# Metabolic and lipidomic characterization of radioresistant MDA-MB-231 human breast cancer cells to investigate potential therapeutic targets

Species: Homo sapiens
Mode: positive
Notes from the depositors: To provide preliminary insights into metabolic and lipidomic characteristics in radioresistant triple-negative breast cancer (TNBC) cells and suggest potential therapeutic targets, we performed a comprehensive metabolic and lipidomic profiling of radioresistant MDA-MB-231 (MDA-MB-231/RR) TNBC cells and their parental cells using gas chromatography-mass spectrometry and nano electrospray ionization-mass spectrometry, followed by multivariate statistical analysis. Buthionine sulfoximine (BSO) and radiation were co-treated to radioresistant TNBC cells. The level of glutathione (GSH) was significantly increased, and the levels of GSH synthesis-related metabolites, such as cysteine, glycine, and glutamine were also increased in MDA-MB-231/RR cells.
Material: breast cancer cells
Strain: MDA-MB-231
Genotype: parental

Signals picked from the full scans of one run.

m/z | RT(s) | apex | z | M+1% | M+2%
537.2 | 30 | 1.4e4 | - | - | -
824.6 | 30 | 1.9e4 | - | - | -
985.6 | 30 | 1.8e4 | - | - | -
592.0 | 30 | 1.7e4 | - | - | -
1034.9 | 30 | 1.6e4 | - | - | -
774.0 | 30 | 1.5e4 | - | - | -
730.4 | 30 | 1.5e4 | - | - | -
816.7 | 30 | 2.3e4 | - | - | -
747.4 | 30 | 1.8e4 | - | - | -
592.0 | 30 | 1.6e4 | - | - | -
794.1 | 30 | 1.4e4 | - | - | -
832.2 | 30 | 2.1e4 | - | - | -
811.8 | 30 | 2.0e4 | - | - | -
565.2 | 30 | 1.9e4 | - | - | -
607.4 | 30 | 1.9e4 | - | - | -
823.7 | 30 | 1.7e4 | - | - | -
724.3 | 30 | 1.6e4 | - | - | -
821.9 | 30 | 1.4e4 | - | - | -
1013.9 | 30 | 2.8e4 | - | - | -
610.0 | 30 | 2.7e4 | - | - | -
595.9 | 30 | 2.5e4 | - | - | -
626.9 | 30 | 2.3e4 | - | - | -
508.9 | 30 | 2.0e4 | - | - | -
824.6 | 30 | 1.9e4 | - | - | -
616.9 | 30 | 1.6e4 | - | - | -
613.3 | 30 | 1.5e4 | - | - | -
754.5 | 30 | 1.4e4 | - | - | -
1072.9 | 30 | 2.0e4 | - | - | -
1039.9 | 30 | 2.0e4 | - | - | -
809.5 | 30 | 1.9e4 | - | - | -
616.8 | 30 | 1.6e4 | - | - | -
680.1 | 30 | 1.6e4 | - | - | -
790.5 | 30 | 2.4e4 | - | - | -
782.9 | 30 | 2.0e4 | - | - | -
794.4 | 30 | 2.0e4 | - | - | -
811.5 | 30 | 1.8e4 | - | - | -
684.3 | 30 | 1.8e4 | - | - | -
752.5 | 30 | 1.6e4 | - | - | -
943.9 | 30 | 1.5e4 | - | - | -
680.5 | 30 | 1.5e4 | - | - | -
627.5 | 30 | 2.2e4 | 1 | 53 | -
1056.3 | 30 | 1.8e4 | - | - | -
1056.6 | 30 | 1.5e4 | - | - | -
1036.7 | 30 | 1.4e4 | - | - | -
704.7 | 31 | 2.1e4 | - | - | -
834.3 | 31 | 1.9e4 | - | - | -
734.2 | 31 | 1.6e4 | - | - | -
1098.1 | 31 | 1.6e4 | - | - | -
815.2 | 31 | 2.3e4 | - | - | -
598.5 | 31 | 1.9e4 | - | - | -
624.6 | 31 | 1.8e4 | - | - | -
896.6 | 31 | 1.7e4 | - | - | -
896.7 | 31 | 1.6e4 | - | - | -
1063.3 | 31 | 1.5e4 | 1 | 52 | -
718.5 | 31 | 2.6e4 | - | - | -
1169.2 | 31 | 1.8e4 | 1 | 64 | -
730.5 | 31 | 1.8e4 | 1 | 61 | -
770.4 | 31 | 1.7e4 | - | - | -
657.0 | 31 | 1.6e4 | - | - | -
763.6 | 31 | 1.5e4 | - | - | -
1034.3 | 31 | 1.5e4 | - | - | -
1044.4 | 31 | 1.5e4 | - | - | -
1028.0 | 31 | 1.5e4 | - | - | -
1042.0 | 31 | 1.5e4 | - | - | -
593.8 | 31 | 2.4e4 | - | - | -
614.9 | 31 | 2.1e4 | - | - | -
705.5 | 31 | 2.0e4 | - | - | -
1072.1 | 31 | 1.7e4 | - | - | -
895.0 | 31 | 1.4e4 | - | - | -
841.2 | 31 | 1.4e4 | - | - | -
585.5 | 31 | 1.4e4 | - | - | -
776.9 | 31 | 2.1e4 | - | - | -
798.9 | 31 | 2.1e4 | - | - | -
750.4 | 31 | 1.8e4 | - | - | -
613.1 | 31 | 1.7e4 | - | - | -
606.8 | 31 | 1.5e4 | - | - | -
744.4 | 31 | 1.4e4 | - | - | -
718.6 | 31 | 2.2e4 | - | - | -
719.5 | 31 | 2.1e4 | - | - | -
687.3 | 31 | 1.7e4 | - | - | -
598.8 | 31 | 1.7e4 | - | - | -
747.8 | 31 | 1.4e4 | - | - | -
592.7 | 31 | 2.7e4 | - | - | -
703.4 | 31 | 2.2e4 | - | - | -
596.6 | 31 | 1.8e4 | - | - | -
1055.9 | 31 | 1.7e4 | - | - | -
825.4 | 31 | 1.6e4 | 1 | 77 | -
762.4 | 31 | 3.1e4 | - | - | -
809.1 | 31 | 2.2e4 | - | - | -
1042.1 | 31 | 2.2e4 | 1 | 58 | -
508.6 | 31 | 2.1e4 | - | - | -
814.4 | 31 | 2.1e4 | - | - | -
836.3 | 31 | 2.0e4 | - | - | -
796.6 | 31 | 1.8e4 | - | - | -
504.6 | 31 | 1.7e4 | - | - | -
815.2 | 32 | 2.3e4 | - | - | -
823.1 | 32 | 1.9e4 | - | - | -
822.8 | 32 | 1.8e4 | - | - | -
770.6 | 32 | 1.6e4 | - | - | -
1168.4 | 32 | 1.5e4 | 1 | 97 | -
608.2 | 32 | 2.3e4 | - | - | -
592.2 | 32 | 2.0e4 | - | - | -
721.6 | 32 | 1.8e4 | - | - | -
624.3 | 32 | 1.7e4 | - | - | -
811.5 | 32 | 1.6e4 | - | - | -
766.4 | 32 | 1.5e4 | - | - | -
642.0 | 32 | 2.0e4 | - | - | -
1035.7 | 32 | 1.9e4 | - | - | -
749.4 | 32 | 1.8e4 | - | - | -
1038.7 | 32 | 1.7e4 | - | - | -
774.8 | 32 | 2.2e4 | - | - | -
769.5 | 32 | 1.6e4 | - | - | -
1087.4 | 32 | 1.5e4 | - | - | -
791.5 | 32 | 1.5e4 | - | - | -
823.6 | 32 | 1.4e4 | - | - | -
784.9 | 32 | 3.1e4 | - | - | -
594.4 | 32 | 3.0e4 | - | - | -
606.7 | 32 | 1.9e4 | - | - | -
772.4 | 32 | 1.9e4 | - | - | -
721.3 | 32 | 1.9e4 | - | - | -
536.1 | 32 | 1.5e4 | - | - | -
734.1 | 32 | 1.5e4 | - | - | -
832.2 | 32 | 2.5e4 | 1 | 82 | -
794.6 | 32 | 2.1e4 | - | - | -
580.7 | 32 | 2.1e4 | - | - | -
748.5 | 32 | 1.8e4 | - | - | -
703.9 | 32 | 1.6e4 | - | - | -
985.1 | 32 | 1.6e4 | - | - | -
1040.9 | 32 | 1.6e4 | - | - | -
537.2 | 32 | 1.5e4 | - | - | -
593.1 | 32 | 2.6e4 | - | - | -
532.3 | 32 | 2.1e4 | 1 | 51 | -
508.9 | 32 | 1.7e4 | - | - | -
834.6 | 32 | 2.1e4 | - | - | -
832.8 | 32 | 2.1e4 | - | - | -
647.4 | 32 | 1.6e4 | 1 | 61 | -
985.2 | 33 | 2.5e4 | - | - | -
790.5 | 33 | 2.0e4 | - | - | -
532.2 | 33 | 2.0e4 | - | - | -
633.1 | 33 | 1.6e4 | - | - | -
615.9 | 33 | 1.5e4 | - | - | -
798.3 | 33 | 1.5e4 | - | - | -
704.2 | 33 | 1.7e4 | - | - | -
945.2 | 33 | 1.8e4 | - | - | -
591.1 | 33 | 1.7e4 | - | - | -
777.4 | 33 | 1.5e4 | - | - | -
687.0 | 33 | 1.4e4 | - | - | -
799.8 | 33 | 2.3e4 | - | - | -
816.0 | 33 | 1.8e4 | - | - | -
607.9 | 33 | 1.6e4 | - | - | -
720.7 | 33 | 2.7e4 | - | - | -
609.6 | 33 | 2.4e4 | - | - | -
733.3 | 33 | 2.2e4 | - | - | -
598.4 | 33 | 1.7e4 | - | - | -
1014.8 | 33 | 1.7e4 | - | - | -
835.4 | 33 | 1.6e4 | - | - | -
686.3 | 33 | 1.5e4 | - | - | -
836.3 | 33 | 1.7e4 | - | - | -
1035.7 | 33 | 1.7e4 | - | - | -
627.5 | 33 | 1.6e4 | - | - | -
797.7 | 33 | 1.6e4 | - | - | -
800.0 | 33 | 3.0e4 | - | - | -
684.1 | 33 | 2.2e4 | - | - | -
625.2 | 33 | 2.1e4 | - | - | -
623.8 | 33 | 1.8e4 | - | - | -
1037.0 | 33 | 1.7e4 | 1 | 65 | -
809.6 | 33 | 1.7e4 | - | - | -
831.0 | 33 | 1.7e4 | - | - | -
1035.6 | 33 | 1.6e4 | - | - | -
630.9 | 33 | 1.6e4 | - | - | -
768.4 | 33 | 1.8e4 | - | - | -
770.3 | 33 | 1.6e4 | - | - | -
824.8 | 33 | 1.6e4 | - | - | -
831.3 | 33 | 1.5e4 | - | - | -
610.3 | 34 | 2.8e4 | - | - | -
774.8 | 34 | 2.4e4 | - | - | -
985.4 | 34 | 2.3e4 | 1 | 63 | -
833.8 | 34 | 1.9e4 | - | - | -
590.9 | 34 | 1.8e4 | - | - | -
824.2 | 34 | 1.7e4 | - | - | -
792.3 | 34 | 1.7e4 | - | - | -
780.5 | 34 | 1.6e4 | - | - | -
504.6 | 34 | 1.6e4 | - | - | -
797.1 | 34 | 1.6e4 | - | - | -
1015.2 | 34 | 1.5e4 | - | - | -
784.2 | 34 | 2.4e4 | - | - | -
718.7 | 34 | 2.1e4 | - | - | -
508.6 | 34 | 2.0e4 | - | - | -
986.2 | 34 | 2.0e4 | - | - | -
1059.0 | 34 | 1.9e4 | - | - | -
590.6 | 34 | 1.7e4 | - | - | -
776.7 | 34 | 1.6e4 | - | - | -
1039.4 | 34 | 1.6e4 | - | - | -
641.7 | 34 | 1.5e4 | - | - | -
746.6 | 34 | 2.8e4 | - | - | -
686.2 | 34 | 1.6e4 | - | - | -
596.9 | 34 | 1.5e4 | - | - | -
769.4 | 34 | 1.5e4 | - | - | -
784.5 | 34 | 3.0e4 | - | - | -
721.4 | 34 | 2.1e4 | - | - | -
